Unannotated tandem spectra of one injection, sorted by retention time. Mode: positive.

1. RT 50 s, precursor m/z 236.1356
strong (>30%): 58.064 60.080 75.045 85.028 87.043
medium (5-30%): 88.042 103.035 105.055 128.931 128.982 132.099 144.106 150.092 157.025 159.061 162.109

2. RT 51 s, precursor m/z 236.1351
strong (>30%): 58.065 60.082 75.042 85.029 87.045 144.100 150.118
medium (5-30%): 130.091 131.070 153.082 165.044 170.058 220.092

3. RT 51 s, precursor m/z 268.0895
strong (>30%): 136.062
medium (5-30%): 137.065 202.060

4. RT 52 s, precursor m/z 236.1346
strong (>30%): 58.066 60.078 73.029 75.044 87.044 105.055
medium (5-30%): 67.002 85.028 144.111 149.077 180.056

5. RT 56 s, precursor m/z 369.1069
strong (>30%): 69.070
medium (5-30%): 70.073 83.050 85.028 120.997
weak (<5%): 92.995 107.082

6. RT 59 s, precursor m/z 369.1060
strong (>30%): 69.070
medium (5-30%): 70.072 85.029 120.995 139.005 145.052 207.066

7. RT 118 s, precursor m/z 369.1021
strong (>30%): 69.070
medium (5-30%): 85.029 120.997 145.046 207.067
weak (<5%): 97.027

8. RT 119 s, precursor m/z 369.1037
strong (>30%): 69.070
medium (5-30%): 85.029 120.994 207.069
weak (<5%): 70.072

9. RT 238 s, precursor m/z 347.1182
strong (>30%): 69.070 85.028 113.025
medium (5-30%): 71.013 71.057 73.031 73.073 97.063 98.068 99.007 101.023 103.033 114.025 131.038 133.102 141.019 159.031 171.100

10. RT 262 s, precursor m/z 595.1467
strong (>30%): 379.076 457.111 458.116 475.122 559.148 577.150
medium (5-30%): 355.087 391.088 409.101 421.096 427.100 439.104 476.135 481.128 499.115 500.120 511.122 523.122 529.135 541.127 578.161 579.144

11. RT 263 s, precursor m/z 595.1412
strong (>30%): 439.094 457.114 458.117 475.125
medium (5-30%): 325.064 337.076 355.083 379.079 409.093 421.088 427.108 440.097 481.105 499.125 500.130 511.118 523.122 529.141 541.137 559.140 560.151 577.164

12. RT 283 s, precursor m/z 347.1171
strong (>30%): 69.070 73.027 85.029 97.064 113.023
medium (5-30%): 69.033 71.013 75.049 99.008 101.022 103.037 115.082 123.007 123.054 131.039 141.020 159.025 167.135 169.045 171.102 172.104 267.145

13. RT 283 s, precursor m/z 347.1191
strong (>30%): 69.069 73.029 85.028 113.024 171.101
medium (5-30%): 70.073 71.015 73.063 83.010 95.010 97.028 97.064 99.005 101.024 102.026 103.040 114.026 117.020 131.034 141.021 159.031 274.959

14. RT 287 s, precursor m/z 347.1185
strong (>30%): 69.070 85.028 97.065 113.023 171.102
medium (5-30%): 70.073 71.012 73.027 83.013 97.027 99.009 99.042 101.025 103.042 131.035 141.018 159.028
weak (<5%): 98.069 115.075 145.049

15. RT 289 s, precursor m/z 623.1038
strong (>30%): 271.059
medium (5-30%): 272.058 447.094
weak (<5%): 163.052

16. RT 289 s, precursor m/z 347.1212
strong (>30%): 69.070 85.028 97.067 113.025 141.019
medium (5-30%): 70.073 71.012 73.029 73.063 97.030 99.007 99.047 101.025 103.038 115.075 123.004 131.033 159.031 171.103
weak (<5%): 67.055 167.112 197.042

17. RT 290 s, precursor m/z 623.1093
strong (>30%): 271.058
medium (5-30%): 272.063 368.073 447.093
weak (<5%): 325.085

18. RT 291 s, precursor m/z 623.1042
strong (>30%): 271.061
medium (5-30%): 163.039 272.063 273.090 447.093 447.311

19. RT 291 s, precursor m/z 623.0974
strong (>30%): 271.059
medium (5-30%): 97.024 163.041 270.980 271.139 272.061 447.084 448.085

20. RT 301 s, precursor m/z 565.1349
strong (>30%): 379.080 391.081 409.094 427.103 428.110 445.115 457.110 469.122 493.107 499.128 511.126 529.136 547.145
medium (5-30%): 337.074 355.073 380.090 397.087 410.099 439.104 475.109 481.117 512.124

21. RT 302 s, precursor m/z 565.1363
strong (>30%): 379.087 409.093 410.091 427.105 428.105 445.110 481.106 499.124 511.129 529.134 547.143
medium (5-30%): 325.072 391.081 397.092 433.082 451.101 457.111 469.109 493.110 512.131 530.138 548.134

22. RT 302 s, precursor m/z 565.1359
strong (>30%): 409.092 427.103 481.112 499.123 511.125 529.137 547.142
medium (5-30%): 325.067 355.081 379.095 391.078 397.083 428.104 445.101 457.111 469.100 475.121 493.110 500.125 512.121 530.137 548.151

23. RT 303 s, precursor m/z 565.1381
strong (>30%): 409.090 427.100 481.107 499.129 511.121 529.137 547.151
medium (5-30%): 325.068 379.084 391.080 397.096 410.099 415.094 428.102 445.110 446.111 457.113 469.108 493.107 512.121 530.138 565.142

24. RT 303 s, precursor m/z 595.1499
strong (>30%): 287.054 449.116
medium (5-30%): 85.031 129.064 163.029 285.019 288.062 310.095 450.139 543.971

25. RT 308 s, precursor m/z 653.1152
strong (>30%): 301.069
medium (5-30%): 302.088 477.135
weak (<5%): 343.131 390.465 511.445

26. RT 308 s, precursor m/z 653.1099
strong (>30%): 301.072
medium (5-30%): 159.025 207.138 302.074 302.140 477.104

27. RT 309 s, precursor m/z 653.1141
strong (>30%): 301.074
medium (5-30%): 302.070 477.102 541.006
weak (<5%): 303.087

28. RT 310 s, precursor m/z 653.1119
strong (>30%): 301.070
medium (5-30%): 302.076 303.081 477.089

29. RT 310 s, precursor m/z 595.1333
strong (>30%): 287.056 449.106
medium (5-30%): 71.050 129.053 288.058 289.058 450.105

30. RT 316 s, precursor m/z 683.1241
strong (>30%): 331.080
medium (5-30%): 332.086 507.120 508.123
weak (<5%): 341.142

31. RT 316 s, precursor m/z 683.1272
strong (>30%): 331.080
medium (5-30%): 332.085 332.127 507.123
weak (<5%): 149.091 315.077

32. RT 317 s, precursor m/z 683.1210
strong (>30%): 331.083
medium (5-30%): 331.205 332.082 507.115
weak (<5%): 333.090

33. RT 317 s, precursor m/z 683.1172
strong (>30%): 331.078
medium (5-30%): 332.086 333.095 465.143 507.103

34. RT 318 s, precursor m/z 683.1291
strong (>30%): 331.080
medium (5-30%): 332.082 333.074 507.111 508.139
weak (<5%): 659.799

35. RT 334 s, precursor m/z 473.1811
strong (>30%): 95.085 123.081 207.138
medium (5-30%): 85.030 85.064 105.019 113.058 119.080 127.041 135.114 137.132 145.048 147.115 149.095 161.132 163.110 165.126 189.125 190.129 191.239 207.030 208.144

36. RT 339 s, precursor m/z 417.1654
strong (>30%): 121.100 149.097
medium (5-30%): 93.071 107.056 122.103 131.083 141.015 150.104 151.111 167.111 241.122
weak (<5%): 85.027 91.057 105.071 113.023

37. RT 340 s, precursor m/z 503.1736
strong (>30%): 137.060 175.074 311.128
medium (5-30%): 85.028 138.062 161.059 178.096 187.074 199.078 247.068 251.101 259.065 279.100 280.097 291.098 292.121 311.273 312.132 323.121 341.134

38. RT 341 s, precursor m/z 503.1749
strong (>30%): 137.060 175.079 311.126
medium (5-30%): 85.026 97.027 138.065 145.047 161.061 176.079 187.079 199.075 231.119 247.072 251.110 263.097 279.107 291.101 292.103 295.169 312.128 323.129 324.156

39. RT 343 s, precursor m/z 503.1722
strong (>30%): 137.059 175.076 311.128
medium (5-30%): 138.063 161.059 163.091 187.076 199.079 251.102 279.102 280.108 291.105 312.129 323.126
weak (<5%): 97.029 133.060 173.060 176.074

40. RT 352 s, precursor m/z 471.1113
strong (>30%): 71.049 85.028 163.039
medium (5-30%): 129.057 147.065 164.041 325.091
weak (<5%): 326.090

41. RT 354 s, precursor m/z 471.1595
strong (>30%): 71.048 85.029 163.040
medium (5-30%): 129.055 147.062 164.041 325.090
weak (<5%): 86.034

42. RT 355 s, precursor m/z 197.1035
strong (>30%): 105.070 107.085 133.103
medium (5-30%): 67.054 77.039 79.055 81.070 91.054 92.057 93.069 95.091 106.072 119.085 123.044 123.113 128.063 131.087 135.118 146.071 151.111 161.100 179.105

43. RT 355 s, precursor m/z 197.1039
strong (>30%): 91.055 105.071 107.087 133.101
medium (5-30%): 67.052 77.037 79.057 93.069 95.047 109.095 117.072 119.054 119.087 121.099 123.114 124.118 135.118 143.082 146.068 151.109 161.097 179.107

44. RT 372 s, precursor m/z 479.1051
strong (>30%): 317.065
medium (5-30%): 163.039 164.041 318.069 325.087

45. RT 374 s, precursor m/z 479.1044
strong (>30%): 163.041 317.064
medium (5-30%): 318.073
weak (<5%): 325.097

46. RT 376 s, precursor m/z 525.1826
strong (>30%): 177.054
medium (5-30%): 178.056 321.095 339.108
weak (<5%): 101.059 195.077

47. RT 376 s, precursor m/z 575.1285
strong (>30%): 177.055
medium (5-30%): 178.059 321.121 339.101 339.139 340.115
weak (<5%): 177.145

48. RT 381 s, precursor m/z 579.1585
strong (>30%): 271.061 433.111
medium (5-30%): 85.030 265.172 271.160 272.061 434.114

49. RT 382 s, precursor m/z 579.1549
strong (>30%): 271.059 433.113
medium (5-30%): 272.064 434.124
weak (<5%): 85.032 129.054 273.089 512.384

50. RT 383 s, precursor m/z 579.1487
strong (>30%): 271.059 433.109
medium (5-30%): 85.034 129.052 272.063 434.118 435.177 495.110 561.177
weak (<5%): 123.088

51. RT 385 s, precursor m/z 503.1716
strong (>30%): 137.058 175.074 323.123
medium (5-30%): 69.031 85.029 97.027 127.035 138.062 145.053 161.056 162.058 163.078 199.070 263.104 279.106 291.102 292.106 295.133 308.121 311.126 312.131 325.134

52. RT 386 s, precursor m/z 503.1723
strong (>30%): 137.060 175.076 311.129
medium (5-30%): 85.030 97.028 105.071 109.028 127.041 138.062 161.058 163.077 187.081 199.079 251.114 259.069 279.102 291.098 292.108 295.122 312.126 323.128 324.123

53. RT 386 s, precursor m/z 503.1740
strong (>30%): 137.059 175.074 311.130
medium (5-30%): 85.029 97.028 138.061 145.049 161.063 163.079 176.072 199.071 251.108 279.100 291.106 292.145 312.132 323.136
weak (<5%): 131.047 167.063 231.085 280.111 324.134

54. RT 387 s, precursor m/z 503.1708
strong (>30%): 137.060 175.074 311.130
medium (5-30%): 69.032 85.028 127.042 138.065 147.102 161.061 162.074 163.077 176.078 187.075 199.079 251.108 259.074 279.106 291.109 292.106 312.134 323.129 324.127

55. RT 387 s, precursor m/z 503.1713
strong (>30%): 137.060 175.074 311.128 323.132
medium (5-30%): 85.027 97.027 115.057 122.037 127.038 161.057 163.075 187.072 199.071 279.104 291.099 292.110 312.133 324.132
weak (<5%): 138.068 251.119 280.108

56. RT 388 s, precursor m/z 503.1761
strong (>30%): 137.059 175.076 311.127
medium (5-30%): 85.027 97.027 109.027 138.066 145.048 161.058 163.076 176.076 187.077 199.072 200.079 251.109 279.103 291.101 292.106 312.126 323.129 324.134 325.138

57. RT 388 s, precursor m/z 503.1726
strong (>30%): 137.060 175.076 311.129
medium (5-30%): 85.028 97.027 127.039 138.064 145.050 161.059 163.075 176.078 187.071 187.104 199.075 279.103 291.106 292.111 312.137 323.128 324.120
weak (<5%): 251.115 263.102

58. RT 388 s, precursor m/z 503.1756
strong (>30%): 137.061 175.076 311.128 323.129
medium (5-30%): 69.032 85.027 97.031 127.037 138.061 145.048 161.057 163.077 176.081 187.078 199.077 251.110 279.102 280.106 291.109 292.105 312.135 324.137

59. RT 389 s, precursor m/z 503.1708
strong (>30%): 137.061 175.075 311.129 323.128
medium (5-30%): 85.030 97.027 127.039 138.075 145.052 161.059 163.077 176.077 187.072 199.076 251.106 259.077 279.104 291.102 292.110 312.129 324.124
weak (<5%): 295.135

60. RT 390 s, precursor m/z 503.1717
strong (>30%): 137.060 175.077 311.130 323.129
medium (5-30%): 85.028 87.043 127.036 138.065 145.051 161.061 163.077 176.079 187.075 199.074 251.110 279.100 280.104 291.101 292.114 295.135 312.130 324.126

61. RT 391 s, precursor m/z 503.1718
strong (>30%): 137.060 175.075
medium (5-30%): 85.029 97.028 127.039 138.063 145.050 161.064 163.076 176.080 187.077 199.077 251.108 263.105 279.103 291.100 292.102 311.129 312.131 323.128 324.128
weak (<5%): 311.231

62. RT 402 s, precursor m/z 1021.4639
strong (>30%): 313.179 331.191 493.241
medium (5-30%): 257.114 275.129 313.266 314.170 332.194 475.234 494.248 607.418 661.395 805.449

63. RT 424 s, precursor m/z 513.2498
strong (>30%): 205.087 315.196
medium (5-30%): 85.027 161.100 165.053 191.065 203.069 206.092 231.102 245.113 259.143 271.201 297.183 316.199 333.207 334.217
weak (<5%): 187.071 215.166 219.102 247.138 317.196 351.220

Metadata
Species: Eremophila phillipsii
Acquired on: micrOTOF-Q II
Material: leaf extract
Phylogenetic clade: h14
Setting: eremean
Title: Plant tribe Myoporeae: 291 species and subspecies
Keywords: Eremophila, Scrophulariaceae, Myoporeae, diterpenoid, serrulatane, viscidane
Accession: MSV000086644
